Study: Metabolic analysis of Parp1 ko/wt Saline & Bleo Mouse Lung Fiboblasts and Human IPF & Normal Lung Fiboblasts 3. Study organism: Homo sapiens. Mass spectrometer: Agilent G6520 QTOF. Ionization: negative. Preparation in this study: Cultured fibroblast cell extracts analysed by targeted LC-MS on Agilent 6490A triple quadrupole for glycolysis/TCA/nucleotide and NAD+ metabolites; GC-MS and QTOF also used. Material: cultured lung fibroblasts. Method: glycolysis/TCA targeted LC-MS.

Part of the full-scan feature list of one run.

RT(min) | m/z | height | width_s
20.91 | 174.827 | 7.9e2 | 22
20.91 | 463.995 | 7.4e2 | 18
20.93 | 194.905 | 6.5e2 | 14
20.94 | 192.902 | 1.0e3 | 18
20.94 | 115.075 | 7.9e2 | 23
20.94 | 150.944 | 7.2e2 | 33
20.94 | 299.005 | 6.9e2 | 11
20.94 | 292.890 | 6.8e2 | 61
20.94 | 426.022 | 6.7e2 | 16
20.96 | 116.969 | 1.1e3 | 15
20.96 | 176.044 | 8.7e2 | 60
20.98 | 256.235 | 1.3e3 | 59
20.98 | 312.905 | 7.8e2 | 22
21.01 | 230.913 | 7.7e2 | 35
21.01 | 130.086 | 7.3e2 | 87
21.03 | 176.986 | 9.7e2 | 11
21.03 | 274.052 | 8.1e2 | 17
21.03 | 248.883 | 8.0e2 | 7
21.04 | 261.057 | 1.3e3 | 89
21.04 | 171.102 | 6.9e2 | 41
21.04 | 382.547 | 6.9e2 | 18
21.04 | 194.943 | 6.2e2 | 6
21.04 | 978.976 | 5.8e2 | 7
21.06 | 281.249 | 5.6e2 | 12
21.08 | 284.266 | 8.7e2 | 26
21.08 | 257.926 | 6.4e2 | 8
21.08 | 709.940 | 5.5e2 | 58
21.13 | 274.048 | 8.3e2 | 14
21.13 | 364.886 | 6.2e2 | 54
21.14 | 270.933 | 1.0e3 | 66
21.14 | 155.946 | 7.2e2 | 33
21.14 | 108.901 | 6.4e2 | 47
21.16 | 248.042 | 8.2e2 | 52
21.16 | 312.902 | 8.1e2 | 9
21.16 | 285.097 | 8.0e2 | 11
21.16 | 114.925 | 7.6e2 | 94
21.16 | 332.914 | 6.0e2 | 13
21.16 | 92.927 | 6.0e2 | 30
21.18 | 336.898 | 1.1e3 | 22
21.18 | 807.996 | 9.6e2 | 9
21.18 | 257.922 | 7.0e2 | 28
21.19 | 330.913 | 1.4e3 | 25
21.19 | 371.537 | 1.2e3 | 18
21.21 | 857.973 | 1.2e3 | 205
21.21 | 487.283 | 1.1e3 | 65
21.21 | 744.081 | 1.1e3 | 19
21.21 | 978.981 | 5.9e2 | 8
21.23 | 136.861 | 7.1e2 | 26
21.23 | 882.023 | 6.8e2 | 29
21.23 | 112.896 | 5.8e2 | 8
21.26 | 257.819 | 6.1e2 | 11
21.26 | 214.916 | 5.8e2 | 9
21.28 | 782.027 | 5.8e2 | 21
21.29 | 116.970 | 8.8e2 | 16
21.29 | 325.016 | 8.5e2 | 41
21.29 | 978.969 | 6.2e2 | 23
21.31 | 197.038 | 9.4e2 | 14
21.33 | 503.957 | 1.1e3 | 21
21.33 | 248.885 | 8.5e2 | 37
21.34 | 248.880 | 8.0e2 | 11
21.34 | 229.009 | 7.1e2 | 10
21.34 | 227.200 | 6.1e2 | 50
21.34 | 235.180 | 5.9e2 | 26
21.34 | 173.077 | 5.6e2 | 11
21.36 | 234.922 | 1.1e3 | 55
21.36 | 270.932 | 9.6e2 | 11
21.36 | 156.943 | 8.4e2 | 25
21.36 | 114.926 | 7.9e2 | 14
21.36 | 332.911 | 6.4e2 | 5
21.36 | 557.888 | 6.0e2 | 14
21.36 | 1007.983 | 5.9e2 | 13
21.36 | 693.970 | 5.8e2 | 81
21.36 | 909.053 | 5.7e2 | 70
21.38 | 134.891 | 1.2e3 | 35
21.38 | 281.246 | 9.5e2 | 17
21.38 | 263.050 | 6.8e2 | 42
21.38 | 284.846 | 6.1e2 | 20
21.38 | 305.027 | 5.7e2 | 29
21.41 | 274.051 | 8.7e2 | 23
21.41 | 1005.970 | 8.3e2 | 107
21.41 | 287.911 | 6.8e2 | 26
21.44 | 155.947 | 1.0e3 | 23
21.46 | 959.977 | 1.3e3 | 83
21.46 | 983.994 | 1.0e3 | 8
21.48 | 193.053 | 8.3e2 | 45
21.49 | 132.937 | 1.3e3 | 121
21.49 | 984.015 | 8.4e2 | 8
21.49 | 176.984 | 7.5e2 | 11
21.51 | 143.109 | 6.4e2 | 11
21.51 | 981.784 | 5.6e2 | 12
21.53 | 116.966 | 8.3e2 | 4
21.53 | 241.216 | 7.1e2 | 27
21.53 | 480.980 | 5.8e2 | 7
21.54 | 332.910 | 8.5e2 | 11
21.54 | 171.137 | 7.3e2 | 42
21.54 | 208.071 | 6.9e2 | 66
21.54 | 259.919 | 6.3e2 | 29
21.56 | 330.915 | 1.3e3 | 39
21.58 | 1005.963 | 7.7e2 | 12
21.61 | 234.924 | 9.6e2 | 5
21.61 | 152.938 | 9.1e2 | 52
21.63 | 128.034 | 1.3e3 | 102
21.63 | 314.905 | 7.3e2 | 35
21.63 | 158.926 | 7.3e2 | 6
21.63 | 227.200 | 6.2e2 | 23
21.66 | 156.990 | 1.3e3 | 50
21.66 | 984.006 | 1.1e3 | 8
21.68 | 542.899 | 1.3e3 | 18
21.69 | 440.949 | 9.3e2 | 16
21.71 | 176.980 | 8.5e2 | 12
21.71 | 270.881 | 7.0e2 | 11
21.71 | 1007.992 | 5.9e2 | 24
21.71 | 424.977 | 5.5e2 | 20
21.73 | 507.988 | 1.5e3 | 5
21.73 | 484.963 | 1.4e3 | 17
21.73 | 192.904 | 9.1e2 | 32
21.73 | 116.970 | 8.2e2 | 27
21.73 | 257.923 | 7.8e2 | 24
21.73 | 170.906 | 6.2e2 | 46
21.73 | 230.912 | 6.0e2 | 33
21.76 | 158.925 | 1.4e3 | 22
21.78 | 338.990 | 1.3e3 | 40
21.78 | 261.056 | 1.1e3 | 8
21.78 | 134.893 | 1.0e3 | 27
21.79 | 197.039 | 1.2e3 | 33
21.79 | 582.902 | 7.2e2 | 20
21.79 | 134.045 | 6.0e2 | 23
21.83 | 983.994 | 1.1e3 | 4
21.83 | 294.992 | 7.5e2 | 19
21.83 | 299.005 | 7.2e2 | 11
21.83 | 284.269 | 6.4e2 | 4
21.83 | 384.982 | 6.0e2 | 13
21.84 | 516.019 | 1.4e3 | 17
21.84 | 192.954 | 1.3e3 | 31
21.84 | 617.868 | 8.9e2 | 19
21.84 | 546.938 | 6.6e2 | 14
21.84 | 260.917 | 5.8e2 | 24
21.86 | 156.947 | 7.1e2 | 22
21.86 | 272.880 | 6.4e2 | 14
21.86 | 346.057 | 6.3e2 | 23
21.88 | 639.856 | 7.2e2 | 18
21.88 | 320.062 | 7.0e2 | 12
21.88 | 583.895 | 6.7e2 | 20
21.88 | 248.882 | 6.4e2 | 14
21.88 | 408.012 | 6.2e2 | 19
21.89 | 346.051 | 6.7e2 | 13
21.91 | 285.099 | 1.2e3 | 100
21.91 | 617.877 | 9.4e2 | 14
21.91 | 176.982 | 7.6e2 | 33
21.91 | 1012.976 | 5.6e2 | 12
21.93 | 168.913 | 8.6e2 | 46
21.93 | 114.925 | 6.6e2 | 27
21.93 | 270.878 | 5.7e2 | 19
21.94 | 619.867 | 5.6e2 | 21
21.96 | 152.937 | 7.6e2 | 14
21.98 | 448.002 | 8.8e2 | 18
21.98 | 508.993 | 6.0e2 | 15
21.99 | 241.217 | 7.7e2 | 42
21.99 | 655.829 | 7.1e2 | 24
22.01 | 270.930 | 1.0e3 | 30
22.03 | 121.029 | 8.4e2 | 13
22.04 | 211.930 | 5.8e2 | 23
22.04 | 229.012 | 5.6e2 | 10
22.06 | 234.921 | 1.0e3 | 28
22.06 | 171.102 | 6.6e2 | 21
22.08 | 306.854 | 7.6e2 | 74
22.08 | 299.007 | 5.7e2 | 11
22.08 | 270.880 | 5.6e2 | 7
22.09 | 1010.022 | 7.5e2 | 69
22.09 | 235.181 | 5.6e2 | 10
22.11 | 274.050 | 6.6e2 | 37
22.11 | 170.831 | 5.5e2 | 27
22.13 | 984.006 | 1.2e3 | 76
22.13 | 156.943 | 8.4e2 | 6
22.14 | 248.886 | 7.5e2 | 19
22.14 | 248.041 | 6.6e2 | 6
22.14 | 310.900 | 6.1e2 | 60
22.18 | 336.897 | 1.6e3 | 47
22.18 | 299.003 | 7.1e2 | 10
22.18 | 177.034 | 6.3e2 | 8
22.18 | 250.978 | 6.0e2 | 16
22.19 | 366.886 | 6.2e2 | 8
22.21 | 270.933 | 1.2e3 | 8
22.21 | 248.971 | 1.2e3 | 62
22.21 | 276.932 | 7.0e2 | 25
22.23 | 194.904 | 8.0e2 | 7
22.24 | 261.057 | 1.2e3 | 33
22.24 | 274.055 | 6.5e2 | 11
22.26 | 314.905 | 9.8e2 | 58
22.26 | 254.955 | 5.6e2 | 9
22.28 | 287.911 | 6.4e2 | 27
22.28 | 132.868 | 6.4e2 | 14
22.28 | 152.939 | 6.1e2 | 14
22.29 | 156.947 | 9.4e2 | 8
22.31 | 209.933 | 1.2e3 | 89
22.31 | 116.969 | 1.0e3 | 27
22.31 | 197.041 | 8.2e2 | 26
22.33 | 234.921 | 1.4e3 | 26
22.33 | 364.889 | 6.3e2 | 33
22.34 | 487.281 | 7.7e2 | 5
